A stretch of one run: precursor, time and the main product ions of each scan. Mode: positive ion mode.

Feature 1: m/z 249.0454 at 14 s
101.010 (48), 119.019 (48), 129.004 (54), 131.019 (32), 137.030 (34), 143.018 (31), 147.014 (100), 149.025 (25), 161.029 (59), 173.031 (41)

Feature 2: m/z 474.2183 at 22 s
86.098 (31), 132.102 (100), 133.106 (11), 146.061 (7), 200.041 (4)

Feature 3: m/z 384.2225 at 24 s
86.097 (36), 87.101 (4), 132.102 (60), 133.107 (8), 146.060 (26), 190.034 (8), 203.052 (100), 204.053 (7), 206.048 (4), 223.053 (5)

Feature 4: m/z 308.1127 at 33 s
98.974 (5), 120.083 (22), 146.060 (100), 147.065 (7), 148.025 (66), 148.074 (14), 166.085 (7), 170.996 (4)

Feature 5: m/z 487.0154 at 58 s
130.065 (100), 131.067 (13), 177.003 (15), 185.043 (14), 229.039 (14), 289.047 (13), 342.973 (27), 350.974 (11), 360.982 (28), 391.094 (79)

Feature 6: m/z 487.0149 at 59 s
130.065 (100), 177.007 (14), 229.042 (12), 231.045 (12), 289.049 (17), 332.958 (10), 342.971 (24), 360.983 (22), 391.094 (57), 392.096 (15)

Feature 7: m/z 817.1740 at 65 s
130.065 (12), 174.038 (5), 207.059 (100), 208.062 (12), 209.053 (4), 369.110 (6)

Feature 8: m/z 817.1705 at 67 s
130.065 (14), 174.039 (4), 207.059 (100), 208.062 (15), 209.056 (6), 369.115 (5)

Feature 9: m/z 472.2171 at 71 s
130.067 (9), 175.039 (3), 185.041 (10), 195.021 (3), 229.039 (8), 251.091 (100), 252.095 (14), 391.092 (23), 472.213 (3)

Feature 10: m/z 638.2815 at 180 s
177.053 (3), 221.081 (100), 222.084 (13), 579.208 (20), 580.209 (6), 638.282 (23)

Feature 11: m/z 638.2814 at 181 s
221.081 (100), 222.084 (14), 579.204 (18), 580.212 (4), 602.027 (8), 638.284 (28)

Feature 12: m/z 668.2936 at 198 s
251.092 (16), 540.012 (5), 622.028 (100), 623.035 (12), 668.296 (7)

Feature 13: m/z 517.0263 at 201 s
98.975 (16), 130.064 (45), 145.053 (15), 160.076 (100), 185.043 (16), 217.013 (23), 219.017 (16), 237.029 (23), 390.086 (34), 421.105 (49)

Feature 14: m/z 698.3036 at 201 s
145.052 (5), 160.076 (16), 251.090 (100), 252.096 (13), 421.099 (5), 639.223 (16), 640.233 (5), 698.301 (42)

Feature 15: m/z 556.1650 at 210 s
130.065 (32), 145.048 (10), 162.037 (100), 163.038 (11), 172.076 (15), 244.097 (19), 262.107 (24), 286.105 (10), 308.114 (19), 350.129 (17)

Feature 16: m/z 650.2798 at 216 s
399.146 (16), 411.144 (100), 412.147 (30), 429.154 (64), 430.157 (16), 573.198 (17), 591.208 (87), 592.215 (23), 593.210 (8), 650.281 (88)

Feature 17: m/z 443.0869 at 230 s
130.050 (6), 176.038 (26), 178.033 (17), 193.049 (100), 194.055 (11)

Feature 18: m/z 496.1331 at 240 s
130.065 (47), 131.067 (6), 135.005 (8), 145.060 (11), 199.069 (14), 221.005 (100), 222.010 (8), 223.002 (12), 238.034 (7), 367.074 (7)

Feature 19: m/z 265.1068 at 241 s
115.056 (33), 117.070 (35), 145.066 (100), 146.071 (11), 155.062 (28), 156.059 (22), 173.058 (61), 174.065 (12), 190.063 (69), 217.087 (35)

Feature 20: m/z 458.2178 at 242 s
262.095 (6), 310.111 (7), 337.112 (6), 366.113 (7), 369.135 (24), 370.139 (9), 381.134 (100), 382.136 (22), 399.143 (35), 400.149 (12)

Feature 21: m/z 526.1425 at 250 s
127.039 (4), 147.045 (5), 160.077 (15), 175.039 (20), 199.074 (4), 207.065 (100), 217.040 (7), 221.003 (12), 225.079 (4), 351.109 (3)

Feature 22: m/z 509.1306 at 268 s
147.042 (5), 175.042 (10), 207.066 (16), 346.100 (100), 347.105 (22), 348.101 (7)

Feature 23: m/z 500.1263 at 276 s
147.043 (13), 175.039 (52), 207.065 (100), 208.070 (14), 281.036 (14), 299.046 (12), 317.054 (21), 335.160 (8), 425.072 (22), 443.090 (9)

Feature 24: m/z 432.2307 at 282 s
144.082 (5), 308.205 (6), 309.201 (10), 388.240 (17), 389.244 (5), 390.254 (5), 432.230 (100)

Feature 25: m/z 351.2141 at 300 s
188.998 (5), 231.091 (8), 287.111 (13), 349.169 (5), 351.214 (100)

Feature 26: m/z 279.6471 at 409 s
104.108 (43), 125.000 (22), 131.002 (31), 136.933 (24), 149.014 (16), 154.943 (21), 180.958 (26), 184.073 (100), 198.967 (42), 216.979 (23)

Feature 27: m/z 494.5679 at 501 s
203.054 (5), 251.048 (7), 307.110 (17), 308.106 (5), 363.172 (20), 364.176 (7), 419.230 (11), 441.217 (8), 494.565 (100)

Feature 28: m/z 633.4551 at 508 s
353.270 (2), 633.454 (100)

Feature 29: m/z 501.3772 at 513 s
203.052 (5), 501.375 (100)

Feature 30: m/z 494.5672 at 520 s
203.049 (3), 494.567 (100)

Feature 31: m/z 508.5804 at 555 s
508.579 (100)

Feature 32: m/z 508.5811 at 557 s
203.048 (5), 508.583 (100)

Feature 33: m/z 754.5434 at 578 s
184.073 (100), 185.075 (4), 291.199 (6), 625.439 (8), 626.449 (5), 627.458 (4), 754.547 (62)

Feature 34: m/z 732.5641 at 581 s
184.074 (44), 262.252 (29), 280.263 (48), 298.272 (19), 534.487 (18), 552.498 (100), 553.502 (38), 570.510 (47), 571.515 (12), 728.997 (12)

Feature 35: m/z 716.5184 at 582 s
117.091 (9), 203.055 (8), 263.163 (6), 389.248 (8), 549.485 (18), 573.486 (7), 575.505 (100), 576.509 (21), 577.514 (7), 591.405 (9)

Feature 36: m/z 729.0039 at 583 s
184.072 (20), 203.050 (5), 447.280 (5), 599.499 (16), 600.503 (15), 601.451 (5), 601.511 (8), 725.488 (5), 727.484 (8), 728.995 (100)

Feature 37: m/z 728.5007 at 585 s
148.997 (8), 184.073 (7), 337.107 (9), 599.507 (11), 600.513 (11), 601.515 (18), 603.534 (5), 679.461 (7), 725.481 (8), 728.496 (100)

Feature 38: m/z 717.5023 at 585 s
117.091 (8), 148.997 (12), 239.235 (8), 313.273 (11), 389.249 (11), 549.486 (22), 575.502 (100), 576.504 (33), 577.514 (13), 621.415 (9)

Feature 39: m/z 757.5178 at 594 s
184.073 (100), 185.078 (4), 531.406 (6), 629.442 (5), 755.450 (4), 757.520 (26)

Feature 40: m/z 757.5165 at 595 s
184.073 (100), 185.076 (6), 531.410 (5), 532.408 (3), 629.444 (4), 755.444 (4), 757.517 (28)

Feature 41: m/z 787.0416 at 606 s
184.073 (100), 185.078 (7), 186.124 (4), 643.567 (7), 644.558 (4), 659.599 (5), 663.456 (8), 785.540 (6), 787.039 (94)

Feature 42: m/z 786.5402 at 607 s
117.090 (4), 184.073 (87), 185.076 (3), 389.253 (4), 447.299 (5), 505.337 (3), 563.373 (3), 621.416 (3), 643.562 (4), 786.538 (100)

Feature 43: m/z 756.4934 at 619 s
184.073 (100), 337.166 (7), 339.165 (4), 491.374 (7), 531.406 (6), 575.518 (7), 627.457 (10), 631.433 (17), 632.440 (4), 756.490 (27)

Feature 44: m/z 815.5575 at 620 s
115.076 (3), 117.093 (3), 157.104 (3), 184.074 (8), 389.248 (3), 447.293 (3), 563.376 (4), 629.552 (4), 630.549 (5), 815.560 (100)

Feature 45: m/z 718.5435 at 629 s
97.099 (6), 109.102 (5), 148.998 (34), 203.048 (8), 443.262 (7), 575.504 (100), 576.505 (39), 577.515 (9), 595.466 (18), 597.483 (30)

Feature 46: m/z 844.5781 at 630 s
99.081 (3), 157.106 (2), 186.123 (2), 244.168 (3), 313.200 (3), 563.377 (5), 679.468 (5), 737.500 (3), 795.541 (2), 844.581 (100)

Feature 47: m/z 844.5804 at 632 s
117.090 (2), 186.123 (5), 233.176 (2), 389.251 (4), 447.297 (4), 505.332 (3), 506.340 (2), 563.371 (3), 737.510 (3), 844.579 (100)

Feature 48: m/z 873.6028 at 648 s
175.133 (3), 184.073 (6), 186.123 (3), 190.899 (3), 203.054 (5), 447.297 (4), 621.425 (3), 679.467 (3), 795.544 (3), 873.601 (100)

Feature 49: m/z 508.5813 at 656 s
203.053 (3), 508.580 (100)

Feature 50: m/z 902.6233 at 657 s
99.082 (3), 175.133 (3), 186.125 (3), 447.291 (6), 505.341 (4), 621.414 (4), 679.456 (4), 737.505 (4), 853.587 (4), 902.621 (100)

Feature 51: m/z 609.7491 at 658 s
203.049 (6), 389.252 (3), 445.276 (3), 609.746 (100)

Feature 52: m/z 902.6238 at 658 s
117.091 (4), 186.125 (2), 447.296 (4), 505.336 (3), 621.422 (3), 679.465 (3), 737.503 (3), 853.571 (2), 902.625 (100)

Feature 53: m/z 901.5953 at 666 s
87.044 (4), 203.054 (4), 417.248 (5), 533.332 (4), 591.378 (4), 649.407 (5), 707.465 (5), 765.509 (6), 823.540 (4), 901.596 (100)

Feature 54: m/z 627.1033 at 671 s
190.905 (6), 389.249 (13), 447.290 (17), 505.339 (8), 525.344 (7), 621.413 (8), 623.026 (10), 624.031 (100), 625.034 (17)

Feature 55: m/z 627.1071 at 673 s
389.251 (11), 447.297 (10), 467.312 (12), 505.337 (12), 542.010 (16), 560.018 (9), 563.381 (10), 621.417 (12), 623.033 (14), 624.033 (100)

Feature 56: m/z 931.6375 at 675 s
157.127 (3), 175.137 (3), 206.141 (3), 475.279 (4), 533.337 (3), 679.457 (4), 795.541 (4), 928.131 (4), 928.640 (4), 931.633 (100)

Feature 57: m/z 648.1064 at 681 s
203.052 (6), 337.105 (8), 389.252 (7), 563.372 (7), 648.108 (100)

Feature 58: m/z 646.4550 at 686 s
87.048 (44), 117.094 (53), 351.229 (47), 389.250 (74), 409.266 (54), 409.764 (52), 438.289 (90), 525.345 (44), 621.422 (100), 632.085 (44)

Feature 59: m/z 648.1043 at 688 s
87.045 (2), 117.092 (3), 380.248 (2), 389.249 (2), 409.264 (3), 438.290 (3), 447.296 (2), 505.329 (2), 621.419 (3), 648.104 (100)

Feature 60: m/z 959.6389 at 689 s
87.044 (7), 99.079 (4), 200.119 (5), 475.289 (6), 533.334 (7), 591.366 (8), 649.412 (4), 765.505 (5), 957.659 (4), 959.640 (100)

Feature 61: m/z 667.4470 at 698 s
203.060 (4), 467.302 (4), 475.295 (4), 538.348 (4), 652.094 (4), 664.482 (4), 667.449 (100)

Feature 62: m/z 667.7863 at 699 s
365.109 (3), 423.764 (3), 438.290 (3), 447.290 (3), 452.792 (3), 481.303 (4), 505.329 (5), 525.345 (3), 651.769 (5), 667.786 (100)

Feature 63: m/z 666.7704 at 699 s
409.272 (5), 423.262 (8), 424.271 (4), 447.291 (6), 467.302 (5), 475.284 (8), 496.823 (4), 563.382 (6), 651.435 (6), 666.769 (100)

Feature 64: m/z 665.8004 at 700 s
158.962 (70), 200.119 (51), 203.052 (53), 389.244 (52), 417.240 (64), 447.285 (56), 475.294 (80), 591.376 (100), 621.420 (90), 651.774 (85)

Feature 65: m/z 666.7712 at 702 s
371.231 (5), 438.285 (6), 447.298 (6), 467.310 (6), 467.807 (5), 475.287 (7), 505.334 (5), 636.121 (5), 649.415 (6), 666.768 (100)

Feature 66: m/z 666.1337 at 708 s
380.251 (14), 439.202 (34), 495.269 (100), 496.274 (30), 497.278 (15), 551.329 (72), 552.333 (40), 607.392 (58), 608.399 (21), 663.453 (31)

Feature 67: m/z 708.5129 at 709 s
495.265 (65), 496.266 (15), 551.328 (80), 552.331 (28), 607.390 (100), 608.393 (43), 609.402 (11), 663.452 (76), 664.456 (44), 665.457 (11)

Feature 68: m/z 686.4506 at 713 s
87.045 (4), 394.251 (3), 417.244 (3), 452.285 (4), 533.325 (5), 670.772 (6), 671.116 (6), 671.446 (6), 671.775 (3), 686.448 (100)

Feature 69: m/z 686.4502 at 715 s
394.240 (4), 417.236 (3), 438.287 (4), 533.329 (3), 591.371 (3), 670.792 (6), 671.124 (5), 671.450 (3), 683.438 (5), 686.451 (100)

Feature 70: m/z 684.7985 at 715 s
351.223 (46), 365.221 (73), 394.235 (54), 452.788 (49), 475.279 (55), 510.331 (72), 670.788 (72), 671.118 (75), 671.446 (100), 671.792 (53)

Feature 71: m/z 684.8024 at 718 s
117.091 (68), 157.123 (66), 175.129 (65), 389.246 (85), 394.236 (67), 423.267 (91), 452.790 (91), 475.289 (64), 670.790 (100), 671.455 (85)

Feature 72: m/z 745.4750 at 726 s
148.997 (20), 301.212 (10), 465.235 (8), 489.230 (8), 619.483 (6), 621.494 (8), 687.135 (14), 687.479 (6), 743.462 (6), 745.473 (100)

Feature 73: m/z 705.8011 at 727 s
423.260 (6), 452.806 (5), 475.292 (6), 533.330 (6), 591.373 (7), 597.388 (6), 649.407 (5), 687.147 (6), 690.125 (7), 705.797 (100)

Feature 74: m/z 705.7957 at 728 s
87.047 (4), 203.053 (4), 423.268 (4), 481.303 (7), 533.327 (3), 686.797 (3), 690.129 (4), 690.462 (4), 690.791 (6), 705.800 (100)

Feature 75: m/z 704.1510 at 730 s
87.047 (44), 132.987 (58), 226.952 (45), 417.243 (60), 423.271 (60), 423.764 (43), 533.324 (74), 591.368 (100), 649.406 (68), 690.465 (73)

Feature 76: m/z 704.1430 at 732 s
162.050 (53), 417.241 (49), 423.262 (47), 452.282 (51), 510.838 (79), 575.493 (49), 576.515 (49), 690.116 (60), 690.459 (100), 690.783 (52)

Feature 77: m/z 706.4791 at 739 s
117.090 (3), 203.053 (4), 409.268 (5), 438.793 (4), 481.308 (3), 706.483 (100)

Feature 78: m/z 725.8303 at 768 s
148.998 (51), 167.005 (6), 575.501 (16), 576.508 (8), 597.484 (38), 598.489 (17), 685.439 (11), 686.438 (6), 723.494 (50), 725.829 (100)

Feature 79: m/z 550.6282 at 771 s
548.587 (3), 550.628 (100)

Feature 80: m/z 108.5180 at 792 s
57.941 (100), 88.005 (60), 101.949 (74), 106.013 (96)

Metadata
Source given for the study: food metagenome
MS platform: maXis
Preparation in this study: Global FoodOmics ethanol extraction; C18 reversed-phase UHPLC; Bruker maXis Impact QTOF, positive polarity data-dependent LC-MS/MS.
Method: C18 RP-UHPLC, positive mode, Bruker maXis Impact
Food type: Cabbage_green_raw
Material: cabbage
Extract: ethanol
Setting: food
Study: GFOP - Food subset - Ion Identity Networking
MassIVE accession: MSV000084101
